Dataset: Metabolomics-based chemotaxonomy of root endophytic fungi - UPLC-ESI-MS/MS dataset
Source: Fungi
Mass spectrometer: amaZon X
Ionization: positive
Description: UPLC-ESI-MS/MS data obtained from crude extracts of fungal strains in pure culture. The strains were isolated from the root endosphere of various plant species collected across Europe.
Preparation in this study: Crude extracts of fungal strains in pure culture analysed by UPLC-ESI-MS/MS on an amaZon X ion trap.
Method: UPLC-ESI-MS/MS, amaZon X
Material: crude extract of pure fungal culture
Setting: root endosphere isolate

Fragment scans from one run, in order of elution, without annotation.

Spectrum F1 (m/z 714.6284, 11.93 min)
strong (>30%): 640.395 696.423
medium (5-30%): 310.026 641.402 694.503 695.431 697.369
weak (<5%): 366.076 622.359 638.400

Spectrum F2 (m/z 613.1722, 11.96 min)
strong (>30%): 313.059 315.053 339.085 532.010 533.086
medium (5-30%): 187.147 236.085 250.866 257.038 281.053 283.147 313.246 335.116 336.928 340.022 341.173 389.991 391.991 393.116 397.926 414.915 499.084 512.303 531.103 556.022 567.177 567.587 577.381 578.336 580.740 593.487 594.004 595.303 596.442 598.244 601.401

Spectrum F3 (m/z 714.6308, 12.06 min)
strong (>30%): 640.397 696.422
medium (5-30%): 310.020 622.385 641.370 694.515 695.499 697.333
weak (<5%): 313.161 623.332 666.382

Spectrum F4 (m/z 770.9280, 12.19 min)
strong (>30%): 301.039 400.742 403.943 427.975 440.898 454.866 465.522 466.866 489.981 513.064 515.242 566.616 579.022 603.960 622.945 634.333 635.365 643.347 667.397 686.836 697.278 698.085 698.300 699.370 713.220 723.259 725.336 732.402 735.431 736.428 745.306 747.241 749.647 751.482 752.661 753.612

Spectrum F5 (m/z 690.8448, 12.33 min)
strong (>30%): 350.050 351.107 364.061 549.316 577.234
medium (5-30%): 231.963 240.959 250.022 283.086 364.940 368.113 381.150 392.084 438.178 453.155 463.066 477.030 478.307 517.279 524.193 534.271 548.022 549.487 550.403 557.305 563.230 578.288 589.380 593.258 629.256 655.305 670.416 671.380 672.254 673.265 688.338

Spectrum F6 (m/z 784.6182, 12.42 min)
strong (>30%): 281.928 406.022 409.084 440.772 468.022 501.183 503.104 504.233 529.343 615.022 625.376 664.803 666.304 701.367 736.178 737.257 738.064 749.509 759.743 764.433 766.569 767.702
medium (5-30%): 320.897 336.991 408.153 421.116 445.818 489.180 509.083 524.962 626.463 627.021 646.647 691.178 765.622 769.084

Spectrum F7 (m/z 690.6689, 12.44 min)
strong (>30%): 549.418 671.362
medium (5-30%): 221.085 253.032 283.040 293.054 335.121 335.942 347.053 348.928 349.958 368.047 382.914 392.128 396.961 407.023 487.075 499.147 504.087 518.178 529.003 531.262 532.210 550.273 557.247 563.120 566.340 577.391 581.397 593.275 629.460 644.166 657.459 659.960 670.422 673.228

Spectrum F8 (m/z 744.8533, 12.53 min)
strong (>30%): 301.032 601.531 669.362 724.392 725.294 725.611
medium (5-30%): 214.057 257.063 302.075 314.022 324.970 371.084 393.157 461.080 463.159 489.193 515.064 559.095 572.367 578.962 600.272 602.288 628.445 668.368 671.383 694.209 698.411 699.515 699.961 712.671 726.496 726.685 727.227 727.491 734.399 742.429

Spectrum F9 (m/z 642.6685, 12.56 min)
strong (>30%): 415.026 625.381
medium (5-30%): 327.084 343.092 346.679 537.247 605.332 626.336
weak (<5%): 196.116 623.030 624.286

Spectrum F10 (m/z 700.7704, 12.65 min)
strong (>30%): 682.527 683.622
medium (5-30%): 282.199 429.157 515.313 617.088 619.123 627.286 664.668 665.644 681.438 682.713
weak (<5%): 528.332 646.581 647.646 663.194

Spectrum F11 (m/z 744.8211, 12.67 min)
strong (>30%): 489.086 601.482 602.444 697.251
medium (5-30%): 278.959 306.835 393.030 417.043 448.984 463.225 486.114 487.157 519.226 547.154 571.335 611.423 626.333 631.413 641.205 642.123 661.357 662.019 670.370 695.380 696.321 698.225 699.208 699.471 700.478 706.594 711.678 716.467 724.093 724.463 725.346 726.475

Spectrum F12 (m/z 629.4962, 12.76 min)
strong (>30%): 317.101 333.028 335.076 349.006 489.090 517.165 609.429 611.379
medium (5-30%): 270.959 318.036 319.074 333.967 336.138 337.100 348.011 349.949 355.007 369.022 411.209 415.046 445.042 448.053 455.151 456.994 461.041 487.211 491.029 517.904 529.552 560.210 560.835 566.272 584.303 585.991 610.377 612.405

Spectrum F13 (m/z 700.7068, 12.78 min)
strong (>30%): 682.569 683.627
medium (5-30%): 429.083 664.596 665.628
weak (<5%): 282.078 588.219

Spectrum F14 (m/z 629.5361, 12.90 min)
strong (>30%): 317.055 335.100
medium (5-30%): 259.210 271.053 271.980 295.022 318.121 319.127 332.085 333.067 336.200 341.085 356.897 365.897 415.000 427.022 430.991 441.049 457.153 466.928 500.179 515.216 517.315 518.215 576.199 584.233 591.396 592.366 599.345 600.459 603.962 609.147 610.391 611.315 612.414 627.269

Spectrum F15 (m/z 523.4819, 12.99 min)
strong (>30%): 256.877 339.158 463.125
medium (5-30%): 144.927 178.991 212.115 264.147 283.007 294.981 301.069 307.053 336.179 338.178 345.054 352.022 364.981 365.245 381.272 403.117 407.146 410.271 434.397 451.052 451.308 461.147 464.134 475.116 481.023 489.130 495.179 503.062 504.897
weak (<5%): 300.747 309.021 411.865 521.405

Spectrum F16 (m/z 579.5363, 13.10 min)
strong (>30%): 296.198 560.577 561.515
medium (5-30%): 239.084 270.908 274.990 282.178 293.053 297.128 297.326 314.270 315.053 316.098 322.303 352.022 365.022 405.995 409.115 433.178 480.459 503.459 519.273 539.178 559.120 562.489
weak (<5%): 362.928 420.178 532.115

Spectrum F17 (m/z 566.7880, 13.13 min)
strong (>30%): 341.180 387.097 388.073
medium (5-30%): 342.149 385.666 386.068 415.006 507.111
weak (<5%): 509.088

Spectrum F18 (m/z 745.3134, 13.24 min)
strong (>30%): 566.293
medium (5-30%): 341.131 342.098 387.046 487.323 489.204 565.709 566.710 602.499 603.410 629.411
weak (<5%): 573.482 697.472 699.442 727.470

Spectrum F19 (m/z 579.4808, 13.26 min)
strong (>30%): 296.209 447.060 560.485
medium (5-30%): 281.202 283.207 295.866 297.348 314.349 349.005 375.085 392.178 392.435 405.112 408.865 419.121 425.147 433.116 447.242 448.082 449.174 450.116 450.959 457.114 467.209 475.023 491.803 495.160 497.553 519.272 545.477 549.178 561.379 561.676 566.054 566.930 569.945

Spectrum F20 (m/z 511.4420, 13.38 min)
strong (>30%): 226.870 310.116 327.023 384.115 435.304 436.745 454.053 464.214 492.268 493.147
medium (5-30%): 153.022 238.990 240.209 272.897 274.021 282.996 283.145 286.208 314.928 324.084 344.991 346.021 369.208 373.365 420.989 421.189 428.121 434.806 436.209 437.104 439.053 453.397 463.959 472.116 478.020 491.365

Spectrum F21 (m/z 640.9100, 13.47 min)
strong (>30%): 283.144
medium (5-30%): 284.189 442.286 542.116 572.272 577.062 579.510 598.960 601.200 614.210 620.709 621.226 621.457 622.312 624.053 630.344
weak (<5%): 177.053 330.147 356.335 365.803 459.490 471.004 476.372 479.147 593.113 594.188 637.582

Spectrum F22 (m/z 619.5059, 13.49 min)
strong (>30%): 280.992 284.977 322.835 337.124 348.865 361.107 376.928 437.042 457.209 459.026 467.203 548.300 557.130 559.086 583.504 599.472 601.179 603.171 617.546
medium (5-30%): 233.062 262.970 264.928 291.083 321.334 363.178 427.241 486.120 487.209 488.116 489.183 504.085 537.930 545.304 576.959 602.147 602.338

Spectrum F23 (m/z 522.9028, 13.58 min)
strong (>30%): 270.198 298.207
medium (5-30%): 268.121 271.171 299.222

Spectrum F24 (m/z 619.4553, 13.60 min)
strong (>30%): 309.205 310.149 579.178 617.339
medium (5-30%): 246.913 253.959 261.053 261.990 270.272 295.116 297.063 310.357 311.167 320.069 321.084 332.928 362.928 399.210 408.834 411.117 416.147 437.139 467.366 487.125 489.325 499.303 501.272 505.170 574.353 581.429 599.241 600.502 601.237 603.153 603.325 617.582

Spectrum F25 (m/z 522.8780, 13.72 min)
strong (>30%): 270.171 271.210 298.229
medium (5-30%): 210.928 236.941 268.899 284.865 299.186 311.114 325.929 337.053 337.309 349.022 385.428 391.084 435.274 465.334 481.962 495.366 498.741 500.491 501.129 502.991 505.048 505.235 505.454 506.025 507.241 520.272
weak (<5%): 226.959 293.146 298.928 323.798 333.210 439.052 440.993

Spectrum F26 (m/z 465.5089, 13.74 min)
strong (>30%): 312.272 351.053 353.075 354.111 381.152 448.334
medium (5-30%): 137.021 151.928 179.918 238.990 300.020 336.926 337.335 337.927 408.959 421.178 447.240 449.147 450.927 454.100

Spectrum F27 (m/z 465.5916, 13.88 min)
strong (>30%): 238.962 355.209 379.116 396.960 405.015 408.116 422.834 445.116 446.008
medium (5-30%): 207.052 238.736 322.332 322.989 393.167 429.210 431.144

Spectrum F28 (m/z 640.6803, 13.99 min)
strong (>30%): 227.119 291.151 292.035 303.086 311.134 335.175 341.004 517.086 564.428 572.931 583.059 605.272 609.298 621.192 623.278
medium (5-30%): 213.928 312.117 357.085 359.055 360.933 428.180 429.191 465.147 474.116 529.293 553.304 557.155 562.293 575.209 604.947 605.570 620.511 622.584 623.087 631.272 638.350

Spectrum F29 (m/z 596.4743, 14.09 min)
strong (>30%): 195.053 227.040 334.959 346.959 482.153 483.193 484.200 492.022 519.928 534.177 561.240 579.276
medium (5-30%): 220.122 225.959 278.959 300.022 319.055 330.023 341.039 349.022 350.366 405.304 417.116 419.116 423.022 464.460 477.990 478.215 493.147 507.085 523.147 557.366 566.116 577.380 579.453 580.470

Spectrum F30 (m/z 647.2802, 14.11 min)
strong (>30%): 419.004 513.193
medium (5-30%): 262.936 420.071 459.094 463.192 514.159 627.337 642.528 645.406
weak (<5%): 285.041 464.073 519.024 626.507 641.547

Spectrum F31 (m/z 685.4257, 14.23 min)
strong (>30%): 667.461
medium (5-30%): 341.016 342.056 384.950 405.176 415.068 490.023 513.213 519.897 535.393 571.449 623.205 668.414
weak (<5%): 266.928 387.928 425.053 640.335 666.635

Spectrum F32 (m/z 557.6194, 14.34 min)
strong (>30%): 204.897 256.209 371.029 455.398 538.370 539.227
medium (5-30%): 171.020 199.990 263.302 276.897 280.178 284.271 300.959 327.083 328.052 351.085 352.961 361.209 371.991 411.209 412.147 429.053 430.990 475.053 476.373 502.240 511.147 520.530 521.240 537.146 539.652
weak (<5%): 160.958 248.762 510.208

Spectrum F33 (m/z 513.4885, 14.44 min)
strong (>30%): 234.085 261.991 283.241 326.895 328.150 378.335 431.147 458.225
medium (5-30%): 220.927 283.897 327.196 399.209 442.992 469.490 495.052

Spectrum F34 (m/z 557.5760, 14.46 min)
strong (>30%): 175.022 370.947 538.480 539.198 555.495
medium (5-30%): 198.927 228.865 265.245 273.772 281.771 288.209 306.928 311.335 311.991 312.215 326.897 357.959 371.897 387.147 401.178 423.428 427.146 444.928 454.177 475.928 478.747 486.865 495.178 501.210 511.175 519.209 538.241 539.992 541.271 547.739
weak (<5%): 264.986

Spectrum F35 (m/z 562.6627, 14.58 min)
strong (>30%): 158.959 351.995 419.084 475.021 476.145 476.309 516.952 518.195 542.993
medium (5-30%): 207.990 278.772 282.240 307.000 312.022 361.867 363.302 376.053 465.085 475.393 476.507 493.147 515.146 516.493 517.252 518.462 529.272 532.052 535.523 543.346 544.145

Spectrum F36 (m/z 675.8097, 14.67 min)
strong (>30%): 389.018 418.980 541.238 657.459
medium (5-30%): 267.775 284.953 390.058 419.989 483.136 542.279 655.441 658.390
weak (<5%): 328.990 390.985 531.084 543.224 645.360

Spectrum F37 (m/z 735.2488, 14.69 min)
strong (>30%): 501.243 519.221 653.345
medium (5-30%): 384.873 385.120 502.253 515.230 520.169 652.526 653.955 654.325 655.321
weak (<5%): 386.168 521.064

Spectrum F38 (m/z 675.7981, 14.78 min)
strong (>30%): 335.084 335.841 336.982 349.873 350.137 351.022 389.015 418.987 497.303 533.304 541.209 542.430 563.285 573.366 591.397 605.741 637.459 653.069 657.427
medium (5-30%): 335.994 390.960 407.991 472.303 509.115 539.428 549.237 555.178 563.000 574.182 592.442 619.240 636.428 643.241 646.522 659.499 673.451

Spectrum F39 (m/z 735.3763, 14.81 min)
strong (>30%): 502.159 520.242 653.452 654.374
medium (5-30%): 276.987 282.960 301.053 311.085 347.928 364.084 376.147 435.073 475.028 478.093 482.168 483.085 496.104 496.298 501.022 502.931 506.365 517.167 531.588 556.459 564.898 574.429 631.428 651.931 653.933 655.244 675.154 691.459 697.553 715.803 716.741 718.929

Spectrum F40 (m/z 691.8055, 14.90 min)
strong (>30%): 269.241 350.013 354.928 355.225 549.210 557.218 587.675 604.179 686.330 688.771
medium (5-30%): 310.209 335.990 351.928 368.021 391.176 405.116 408.990 412.992 418.991 434.997 458.182 477.147 516.240 528.930 547.460 551.241 560.087 563.084 566.178 591.402 633.085 673.397 686.536 687.532 688.428 689.548
